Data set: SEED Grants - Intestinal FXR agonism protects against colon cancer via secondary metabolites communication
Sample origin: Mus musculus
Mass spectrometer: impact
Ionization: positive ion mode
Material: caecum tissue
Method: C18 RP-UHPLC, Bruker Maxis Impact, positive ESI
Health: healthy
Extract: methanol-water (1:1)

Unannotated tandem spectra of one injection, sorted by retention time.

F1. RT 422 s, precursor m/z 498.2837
196.111 ... 3
197.117 ... 48
198.121 ... 8
210.127 ... 4
211.133 ... 100
212.137 ... 19
213.138 ... 1
225.149 ... 2
483.261 ... 3
498.283 ... 31

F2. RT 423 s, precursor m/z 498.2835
196.111 ... 3
197.117 ... 50
198.121 ... 7
210.127 ... 5
211.133 ... 100
212.136 ... 16
225.149 ... 1
466.257 ... 1
483.260 ... 2
498.283 ... 36

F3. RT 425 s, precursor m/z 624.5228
323.254 ... 100
324.257 ... 20
325.260 ... 3
475.994 ... 1
477.986 ... 1
540.004 ... 3
558.014 ... 1
622.026 ... 32

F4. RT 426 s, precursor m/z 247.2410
79.057 ... 6
95.085 ... 8
107.084 ... 11
121.099 ... 15
135.115 ... 7
182.094 ... 7
197.117 ... 100
198.117 ... 7
211.130 ... 6
247.240 ... 8

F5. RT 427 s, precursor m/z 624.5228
323.254 ... 100
324.257 ... 20
325.261 ... 3
475.993 ... 1
477.987 ... 1
540.004 ... 4
558.015 ... 1
622.026 ... 28

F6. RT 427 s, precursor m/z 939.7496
339.219 ... 9
340.227 ... 1
357.229 ... 30
358.231 ... 4
375.240 ... 28
376.242 ... 6
639.484 ... 100
640.489 ... 37
641.489 ... 7

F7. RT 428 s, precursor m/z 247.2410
94.072 ... 9
105.074 ... 9
107.086 ... 17
138.967 ... 9
176.069 ... 9
182.092 ... 11
183.102 ... 8
196.111 ... 16
197.118 ... 100
198.127 ... 8

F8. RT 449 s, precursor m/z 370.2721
143.073 ... 8
144.081 ... 3
158.060 ... 3
160.074 ... 7
187.058 ... 2
188.069 ... 12
264.268 ... 6
324.265 ... 3
342.273 ... 2
370.272 ... 100

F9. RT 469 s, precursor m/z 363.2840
140.982 ... 13
149.010 ... 15
156.995 ... 14
157.014 ... 30
167.001 ... 20
169.011 ... 18
174.987 ... 14
177.019 ... 21
223.023 ... 17
363.283 ... 100

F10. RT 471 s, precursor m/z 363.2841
131.000 ... 47
140.984 ... 100
154.999 ... 48
157.014 ... 41
166.998 ... 70
169.013 ... 63
185.006 ... 50
187.000 ... 45
189.003 ... 71
191.000 ... 68

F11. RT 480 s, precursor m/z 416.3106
104.054 ... 44
120.081 ... 86
133.031 ... 94
133.101 ... 28
150.057 ... 100
166.082 ... 24
171.114 ... 25
287.234 ... 25
366.298 ... 48
416.312 ... 36

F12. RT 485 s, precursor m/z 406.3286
120.081 ... 14
151.118 ... 7
163.150 ... 8
173.129 ... 8
187.144 ... 9
201.166 ... 8
205.196 ... 9
289.252 ... 7
328.065 ... 11
404.308 ... 100

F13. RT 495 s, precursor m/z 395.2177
130.999 ... 26
148.962 ... 39
170.993 ... 46
173.009 ... 46
174.989 ... 98
177.001 ... 40
185.012 ... 35
189.004 ... 100
190.999 ... 41
203.017 ... 24

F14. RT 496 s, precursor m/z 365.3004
149.010 ... 15
155.002 ... 10
156.977 ... 11
157.014 ... 13
170.994 ... 12
185.016 ... 11
187.009 ... 15
189.007 ... 15
363.218 ... 10
365.303 ... 100

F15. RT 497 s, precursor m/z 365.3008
149.009 ... 9
157.000 ... 9
158.993 ... 9
185.011 ... 12
187.005 ... 10
191.004 ... 10
215.022 ... 9
218.060 ... 8
325.238 ... 10
365.300 ... 100

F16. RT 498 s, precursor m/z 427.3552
120.081 ... 100
133.100 ... 8
147.116 ... 9
161.132 ... 11
166.086 ... 28
175.147 ... 9
187.146 ... 9
189.163 ... 15
215.176 ... 8
229.195 ... 9

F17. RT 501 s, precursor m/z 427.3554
120.080 ... 100
121.101 ... 34
133.100 ... 47
149.132 ... 31
159.117 ... 44
161.131 ... 51
175.147 ... 42
189.162 ... 56
203.179 ... 32
215.178 ... 34

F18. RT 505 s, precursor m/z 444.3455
98.063 ... 7
117.092 ... 5
117.960 ... 7
120.080 ... 13
145.101 ... 6
157.101 ... 6
162.093 ... 6
217.191 ... 6
305.287 ... 6
444.341 ... 100

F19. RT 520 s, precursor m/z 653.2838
147.118 ... 15
329.097 ... 20
353.002 ... 33
409.065 ... 53
485.098 ... 14
541.155 ... 47
542.163 ... 14
597.221 ... 100
598.230 ... 33
653.280 ... 45

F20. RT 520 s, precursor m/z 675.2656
181.051 ... 5
185.010 ... 13
187.002 ... 5
203.022 ... 25
251.056 ... 5
366.206 ... 6
407.141 ... 40
408.147 ... 6
673.331 ... 10
675.266 ... 100

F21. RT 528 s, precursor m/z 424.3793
86.096 ... 48
116.984 ... 30
173.011 ... 47
174.991 ... 57
177.006 ... 43
185.009 ... 33
189.007 ... 100
191.001 ... 67
199.026 ... 37
395.227 ... 35

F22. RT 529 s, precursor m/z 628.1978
223.064 ... 42
225.044 ... 32
281.050 ... 16
285.009 ... 48
299.061 ... 74
355.072 ... 100
356.073 ... 41
357.070 ... 22
359.028 ... 24
360.028 ... 13

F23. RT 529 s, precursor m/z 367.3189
111.082 ... 6
120.091 ... 6
130.064 ... 11
132.096 ... 6
140.990 ... 6
175.149 ... 11
176.968 ... 7
229.038 ... 6
309.139 ... 6
367.319 ... 100

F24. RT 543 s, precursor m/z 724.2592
101.073 ... 13
623.169 ... 2
667.199 ... 5
669.198 ... 3
670.199 ... 2
677.233 ... 2
683.233 ... 100
684.237 ... 38
685.233 ... 41
686.240 ... 9

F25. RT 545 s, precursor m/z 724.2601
102.075 ... 5
627.176 ... 5
667.203 ... 12
668.201 ... 4
669.213 ... 5
683.234 ... 100
684.237 ... 51
685.230 ... 48
686.223 ... 6
687.236 ... 4

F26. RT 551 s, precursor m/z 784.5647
117.092 ... 83
157.126 ... 51
175.134 ... 52
233.174 ... 90
273.182 ... 46
447.289 ... 100
505.335 ... 43
621.423 ... 55
679.461 ... 81
737.512 ... 52

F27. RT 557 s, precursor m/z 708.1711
223.060 ... 7
285.007 ... 8
301.060 ... 14
302.059 ... 8
356.068 ... 16
357.069 ... 14
358.070 ... 12
359.070 ... 10
362.029 ... 8
708.172 ... 100

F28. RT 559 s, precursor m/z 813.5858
117.092 ... 100
175.134 ... 53
389.255 ... 31
425.309 ... 22
447.305 ... 31
448.299 ... 22
505.338 ... 31
622.419 ... 25
679.467 ... 38
795.547 ... 34

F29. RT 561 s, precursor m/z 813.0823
117.087 ... 46
389.249 ... 79
447.305 ... 53
505.329 ... 69
563.380 ... 55
564.376 ... 67
621.420 ... 100
622.432 ... 48
679.455 ... 80
795.557 ... 50

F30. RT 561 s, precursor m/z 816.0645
331.211 ... 14
389.254 ... 17
447.292 ... 14
448.297 ... 14
505.335 ... 17
621.410 ... 18
679.457 ... 19
737.508 ... 14
795.534 ... 12
816.064 ... 100

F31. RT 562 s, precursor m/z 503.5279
130.063 ... 4
139.087 ... 5
186.906 ... 5
189.007 ... 8
307.124 ... 6
331.836 ... 5
408.781 ... 5
487.426 ... 5
501.511 ... 7
503.533 ... 100

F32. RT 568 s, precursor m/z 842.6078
117.093 ... 82
157.123 ... 62
175.131 ... 67
233.176 ... 72
389.248 ... 88
505.335 ... 64
563.379 ... 100
679.462 ... 79
737.501 ... 72
795.559 ... 70

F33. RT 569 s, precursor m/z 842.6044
117.091 ... 76
233.176 ... 48
389.251 ... 59
447.291 ... 94
505.337 ... 77
563.381 ... 49
621.423 ... 100
679.469 ... 50
737.504 ... 55
795.532 ... 52

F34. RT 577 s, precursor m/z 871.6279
117.090 ... 53
175.135 ... 59
233.176 ... 63
389.254 ... 67
447.293 ... 100
505.332 ... 96
563.372 ... 53
621.417 ... 92
679.467 ... 77
737.505 ... 72

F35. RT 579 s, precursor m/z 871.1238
175.132 ... 73
233.173 ... 94
389.251 ... 84
447.300 ... 99
505.338 ... 98
563.380 ... 85
621.414 ... 87
679.461 ... 84
737.503 ... 100
738.506 ... 67

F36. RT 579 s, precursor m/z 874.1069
117.090 ... 11
447.292 ... 10
505.333 ... 26
506.332 ... 10
563.381 ... 15
564.384 ... 10
621.421 ... 17
679.460 ... 17
737.505 ... 9
874.103 ... 100

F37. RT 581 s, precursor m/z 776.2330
167.054 ... 22
223.064 ... 40
225.044 ... 23
285.012 ... 24
299.064 ... 55
355.070 ... 100
356.073 ... 42
359.031 ... 62
371.102 ... 28
429.090 ... 34

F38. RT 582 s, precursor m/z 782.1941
223.060 ... 10
287.016 ... 14
300.067 ... 12
301.066 ... 9
355.080 ... 11
357.070 ... 10
359.033 ... 9
360.039 ... 13
362.033 ... 11
782.187 ... 100

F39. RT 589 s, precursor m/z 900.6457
175.135 ... 55
313.202 ... 51
389.250 ... 65
447.289 ... 89
505.334 ... 100
563.380 ... 52
621.428 ... 76
679.465 ... 49
737.502 ... 58
795.532 ... 43

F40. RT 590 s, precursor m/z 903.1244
331.209 ... 11
359.027 ... 9
389.262 ... 14
447.291 ... 16
505.342 ... 16
563.383 ... 16
621.426 ... 9
737.519 ... 12
854.604 ... 10
903.130 ... 100

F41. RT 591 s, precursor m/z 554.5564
149.138 ... 11
252.267 ... 9
264.267 ... 100
265.275 ... 33
282.276 ... 29
283.279 ... 7
300.287 ... 12
301.291 ... 7
536.504 ... 8
552.557 ... 18

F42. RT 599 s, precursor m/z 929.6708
175.134 ... 39
233.172 ... 94
389.254 ... 69
447.295 ... 77
505.335 ... 62
563.375 ... 55
621.415 ... 38
737.509 ... 100
738.502 ... 42
795.542 ... 57

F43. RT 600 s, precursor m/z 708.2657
335.067 ... 5
651.212 ... 10
653.208 ... 9
667.238 ... 100
668.242 ... 29
668.742 ... 7
669.234 ... 54
670.237 ... 15
671.213 ... 7
685.243 ... 8

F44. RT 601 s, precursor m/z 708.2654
333.067 ... 7
651.208 ... 14
667.240 ... 100
667.739 ... 6
668.241 ... 33
668.747 ... 5
669.235 ... 50
670.234 ... 10
671.214 ... 4
685.248 ... 7

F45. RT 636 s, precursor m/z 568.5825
175.036 ... 7
176.070 ... 8
177.067 ... 4
284.918 ... 4
300.287 ... 8
300.336 ... 4
401.203 ... 4
513.388 ... 6
566.566 ... 6
568.582 ... 100

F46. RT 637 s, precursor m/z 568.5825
109.102 ... 7
143.978 ... 6
204.913 ... 6
206.079 ... 6
282.275 ... 11
300.288 ... 7
310.323 ... 7
566.555 ... 9
566.589 ... 6
568.583 ... 100

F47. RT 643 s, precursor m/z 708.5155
495.268 ... 85
496.269 ... 23
551.331 ... 93
552.331 ... 27
607.392 ... 100
608.391 ... 32
663.455 ... 50
664.463 ... 29
706.156 ... 19
706.487 ... 22

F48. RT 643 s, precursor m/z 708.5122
439.206 ... 21
495.267 ... 100
496.270 ... 27
551.330 ... 92
552.335 ... 37
607.392 ... 75
608.397 ... 23
663.456 ... 70
664.461 ... 25
706.480 ... 14

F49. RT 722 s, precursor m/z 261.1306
103.011 ... 7
107.051 ... 9
137.112 ... 9
148.089 ... 8
164.079 ... 8
167.073 ... 11
187.106 ... 8
200.126 ... 9
245.152 ... 12
261.130 ... 100

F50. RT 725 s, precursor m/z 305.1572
118.064 ... 5
170.026 ... 5
174.981 ... 5
213.890 ... 5
220.135 ... 6
247.052 ... 5
249.121 ... 5
251.102 ... 6
289.136 ... 5
305.157 ... 100

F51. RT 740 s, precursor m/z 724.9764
582.016 ... 10
602.029 ... 7
681.957 ... 14
683.957 ... 24
685.948 ... 12
701.961 ... 100
702.963 ... 14
703.960 ... 40
704.974 ... 6
711.968 ... 16

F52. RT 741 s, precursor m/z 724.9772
582.018 ... 12
681.955 ... 13
683.948 ... 34
685.949 ... 7
701.960 ... 100
702.966 ... 16
703.957 ... 45
711.962 ... 16
713.952 ... 8
724.977 ... 7
